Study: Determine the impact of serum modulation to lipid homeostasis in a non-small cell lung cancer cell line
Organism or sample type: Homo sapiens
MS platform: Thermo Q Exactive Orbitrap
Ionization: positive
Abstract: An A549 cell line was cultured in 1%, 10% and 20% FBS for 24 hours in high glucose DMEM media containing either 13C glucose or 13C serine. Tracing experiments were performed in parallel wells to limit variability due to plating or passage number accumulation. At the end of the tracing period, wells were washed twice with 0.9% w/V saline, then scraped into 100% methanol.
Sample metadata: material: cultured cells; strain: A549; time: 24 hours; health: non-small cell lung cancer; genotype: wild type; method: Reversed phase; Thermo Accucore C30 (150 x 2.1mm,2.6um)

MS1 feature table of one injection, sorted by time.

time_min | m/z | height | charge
29.81 | 756.740 | 2.3e5 | 1
29.82 | 369.351 | 3.6e5 | 1
29.83 | 415.127 | 2.8e5 | 1
29.93 | 269.069 | 1.2e5 | -
29.95 | 332.119 | 1.4e5 | -
29.97 | 1036.261 | 1.4e5 | -
29.98 | 844.224 | 1.9e5 | -
30.06 | 355.368 | 1.2e5 | -
30.07 | 588.176 | 1.1e5 | -
30.11 | 322.176 | 1.0e5 | -
30.14 | 716.199 | 2.0e5 | -
30.14 | 344.225 | 1.3e5 | -
30.15 | 665.460 | 1.2e5 | -
30.18 | 424.363 | 1.3e5 | -
30.23 | 399.250 | 1.5e5 | -
30.24 | 791.591 | 1.3e5 | -
30.25 | 515.289 | 5.3e5 | -
30.25 | 463.130 | 2.7e5 | 1
30.32 | 518.496 | 1.5e5 | -
30.34 | 372.100 | 2.3e5 | -
30.35 | 357.066 | 1.1e5 | -
30.41 | 526.500 | 1.3e5 | -
30.61 | 342.107 | 1.7e5 | -
30.65 | 250.086 | 2.8e5 | -
30.67 | 537.535 | 1.2e5 | -
30.73 | 477.464 | 1.1e5 | -
30.74 | 251.149 | 1.1e5 | -
30.79 | 497.259 | 1.1e5 | -
30.84 | 343.295 | 1.5e5 | -
30.86 | 393.194 | 1.0e6 | -
30.86 | 622.306 | 7.3e5 | -
30.86 | 355.069 | 6.5e5 | -
30.86 | 417.228 | 5.1e5 | -
30.87 | 253.195 | 1.3e5 | -
30.89 | 299.200 | 2.1e5 | -
30.89 | 786.779 | 1.2e5 | 1
30.89 | 516.292 | 1.0e5 | -
30.91 | 480.157 | 4.3e5 | -
30.91 | 780.758 | 3.1e5 | 1
30.91 | 369.351 | 2.3e5 | 1
30.91 | 557.409 | 1.1e5 | -
30.92 | 384.295 | 2.5e5 | -
30.92 | 784.772 | 1.8e5 | -
30.94 | 571.303 | 5.8e5 | -
30.94 | 1292.311 | 1.1e5 | -
30.95 | 972.249 | 1.5e5 | -
30.95 | 778.230 | 1.0e5 | -
30.97 | 341.304 | 1.1e5 | -
30.98 | 269.153 | 1.5e5 | -
30.99 | 652.186 | 1.6e5 | -
31.01 | 780.211 | 2.0e5 | -
31.02 | 1350.371 | 1.0e5 | -
31.04 | 322.174 | 1.6e5 | -
31.04 | 219.195 | 1.3e5 | -
31.05 | 248.058 | 1.1e5 | -
31.06 | 343.105 | 1.4e5 | -
31.08 | 285.184 | 2.5e5 | 1
31.12 | 356.068 | 1.5e5 | -
31.12 | 298.081 | 1.3e5 | -
31.13 | 554.533 | 1.2e5 | -
31.18 | 322.176 | 1.1e5 | -
31.20 | 511.490 | 2.6e5 | -
31.30 | 908.235 | 1.4e5 | -
31.31 | 537.506 | 2.6e5 | -
31.36 | 227.022 | 1.6e5 | -
31.37 | 481.156 | 1.2e5 | -
31.38 | 225.043 | 6.2e5 | -
31.39 | 358.367 | 1.2e5 | -
31.43 | 537.165 | 1.0e5 | -
31.44 | 271.169 | 4.3e5 | -
31.46 | 446.119 | 1.0e5 | -
31.49 | 389.111 | 3.5e5 | -
31.51 | 630.331 | 1.8e5 | -
31.55 | 281.051 | 2.1e5 | -
31.59 | 493.480 | 1.0e5 | -
31.60 | 509.475 | 3.4e5 | -
31.61 | 367.269 | 1.4e5 | -
31.62 | 465.216 | 1.1e5 | -
31.63 | 223.063 | 9.8e5 | -
31.63 | 556.172 | 1.9e5 | -
31.64 | 762.217 | 1.3e5 | -
31.66 | 567.554 | 1.1e5 | -
31.68 | 224.063 | 1.4e5 | -
31.70 | 390.222 | 1.1e5 | -
31.75 | 541.291 | 1.4e5 | -
31.94 | 604.348 | 1.2e5 | -
32.05 | 380.241 | 1.8e5 | -
32.07 | 235.119 | 1.8e5 | -
32.12 | 209.081 | 1.7e5 | -
32.15 | 586.307 | 3.2e5 | -
32.15 | 267.171 | 2.2e5 | -
32.15 | 287.079 | 1.9e5 | -
32.30 | 525.274 | 2.2e5 | -
32.34 | 313.179 | 1.2e5 | -
32.35 | 300.061 | 1.0e5 | -
32.48 | 271.205 | 1.6e5 | -
32.48 | 381.297 | 1.2e5 | -
32.57 | 299.061 | 5.5e5 | -
32.57 | 338.253 | 3.1e5 | -
32.58 | 442.337 | 5.1e5 | -
32.58 | 498.363 | 3.3e5 | -
32.58 | 523.452 | 1.5e5 | -
32.59 | 539.522 | 1.9e5 | -
32.59 | 453.238 | 1.1e5 | -
32.61 | 249.133 | 1.7e5 | -
32.62 | 341.108 | 1.0e6 | -
32.62 | 524.270 | 9.8e5 | -
32.62 | 554.176 | 7.2e5 | -
32.62 | 297.082 | 7.2e5 | -
32.62 | 558.421 | 7.0e5 | -
32.62 | 236.113 | 6.6e5 | -
32.62 | 500.379 | 6.5e5 | -
32.62 | 551.270 | 5.0e5 | -
32.62 | 436.217 | 3.3e5 | -
32.62 | 279.159 | 3.1e5 | -
32.62 | 440.321 | 3.0e5 | -
32.62 | 396.295 | 2.9e5 | -
32.62 | 266.159 | 2.8e5 | -
32.62 | 324.201 | 2.4e5 | -
32.62 | 483.459 | 2.1e5 | -
32.62 | 551.483 | 2.1e5 | 1
32.62 | 373.098 | 1.9e5 | -
32.62 | 310.143 | 1.8e5 | -
32.62 | 406.138 | 1.7e5 | -
32.62 | 292.133 | 1.6e5 | -
32.62 | 287.200 | 1.4e5 | -
32.62 | 394.196 | 1.2e5 | -
32.62 | 443.340 | 1.2e5 | -
32.62 | 470.259 | 1.2e5 | -
32.62 | 530.311 | 1.1e5 | -
32.63 | 303.143 | 3.3e5 | 1
32.63 | 629.194 | 2.8e5 | -
32.63 | 223.096 | 1.9e5 | -
32.63 | 600.467 | 1.2e5 | -
32.70 | 512.378 | 1.1e5 | -
32.79 | 225.060 | 1.0e5 | -
32.80 | 388.393 | 1.6e5 | -
32.81 | 496.275 | 1.2e5 | -
32.82 | 338.217 | 1.8e5 | -
33.10 | 353.265 | 1.0e5 | -
33.12 | 360.362 | 1.1e5 | -
33.13 | 623.310 | 2.4e5 | -
33.16 | 628.194 | 5.5e5 | -
33.27 | 682.486 | 1.0e5 | -
33.29 | 549.415 | 1.1e5 | -
33.54 | 586.270 | 8.0e5 | -
33.55 | 464.212 | 5.4e5 | -
33.55 | 382.279 | 2.2e5 | -
33.56 | 338.180 | 2.2e5 | -
33.58 | 721.576 | 1.2e5 | -
33.65 | 579.514 | 1.5e5 | -
33.67 | 360.323 | 4.0e5 | -
33.67 | 1143.204 | 1.1e5 | -
33.71 | 338.144 | 1.7e5 | -
33.71 | 361.326 | 1.1e5 | -
33.71 | 1015.180 | 1.1e5 | -
33.75 | 254.161 | 3.1e5 | -
33.75 | 587.273 | 2.2e5 | -
33.79 | 1207.217 | 1.0e5 | -
34.00 | 368.425 | 4.1e5 | -
34.00 | 1079.192 | 1.2e5 | -
34.02 | 685.435 | 1.3e5 | -
34.03 | 337.074 | 2.2e5 | -
34.03 | 203.052 | 1.7e5 | -
34.09 | 329.156 | 1.3e5 | -
34.09 | 327.141 | 1.2e5 | -
34.13 | 369.428 | 1.2e5 | -
34.14 | 384.193 | 2.0e5 | -
34.27 | 262.091 | 2.0e5 | -
34.32 | 240.109 | 7.9e5 | -
34.32 | 485.112 | 1.5e5 | -
34.32 | 263.083 | 1.0e5 | -
34.33 | 241.101 | 4.0e5 | -
34.35 | 343.136 | 1.4e5 | -
34.38 | 411.093 | 2.6e5 | -
34.39 | 277.082 | 3.7e5 | -
34.39 | 351.057 | 1.5e5 | -
34.39 | 341.028 | 1.1e5 | -
34.41 | 299.043 | 2.7e5 | -
34.41 | 393.297 | 2.6e5 | -
34.41 | 271.115 | 2.4e5 | -
34.41 | 343.208 | 1.6e5 | -
34.41 | 425.214 | 1.2e5 | -
34.46 | 591.224 | 1.9e5 | 1
34.47 | 398.150 | 2.4e5 | -
34.53 | 277.061 | 1.3e5 | -
34.57 | 575.256 | 2.8e5 | -
34.57 | 389.250 | 1.6e5 | -
34.58 | 645.272 | 3.9e5 | 1
34.58 | 469.168 | 1.2e5 | -
34.59 | 519.241 | 1.7e5 | -
34.61 | 365.105 | 8.5e5 | 1
34.67 | 299.065 | 1.3e5 | -
34.68 | 427.067 | 1.3e5 | -
34.69 | 341.099 | 6.6e5 | -
34.69 | 217.104 | 1.9e5 | -
34.69 | 352.897 | 1.0e5 | -
34.70 | 360.149 | 2.0e5 | -
34.71 | 348.201 | 2.1e5 | -
34.73 | 301.140 | 1.3e5 | -
34.73 | 256.104 | 1.1e5 | -
34.76 | 488.872 | 1.1e5 | -
34.79 | 413.120 | 3.0e5 | -
34.80 | 590.228 | 4.4e5 | -
34.80 | 419.044 | 1.6e5 | -
34.82 | 420.884 | 1.6e5 | -
34.82 | 294.938 | 1.3e5 | -
34.82 | 242.925 | 1.2e5 | -
34.84 | 226.951 | 7.1e5 | -
34.84 | 362.926 | 2.1e5 | -
34.84 | 216.922 | 1.7e5 | -
34.84 | 596.327 | 1.3e5 | -
34.85 | 661.246 | 1.1e5 | -
34.86 | 258.110 | 3.4e5 | -
34.86 | 430.913 | 2.9e5 | -
34.86 | 498.901 | 1.6e5 | -
35.13 | 220.039 | 1.4e5 | -
35.22 | 220.040 | 4.7e5 | -
35.22 | 201.009 | 1.2e5 | -
35.22 | 280.097 | 1.2e5 | -
35.43 | 203.176 | 2.1e5 | -
35.50 | 220.039 | 1.3e5 | -
35.53 | 205.191 | 1.0e5 | -
35.54 | 220.191 | 7.6e5 | 1
35.54 | 218.175 | 3.1e5 | 1
35.54 | 234.206 | 1.7e5 | 1
35.54 | 232.191 | 1.2e5 | 1
35.54 | 246.206 | 1.0e5 | -
35.55 | 206.175 | 2.1e5 | -
35.55 | 236.186 | 1.8e5 | -
35.55 | 250.201 | 1.8e5 | -
35.55 | 278.232 | 1.6e5 | -
35.55 | 234.170 | 1.4e5 | 1
35.55 | 216.160 | 1.2e5 | 1
35.55 | 276.217 | 1.2e5 | 1
35.55 | 264.217 | 1.2e5 | -
35.55 | 248.186 | 1.0e5 | -
35.76 | 220.039 | 1.0e5 | -
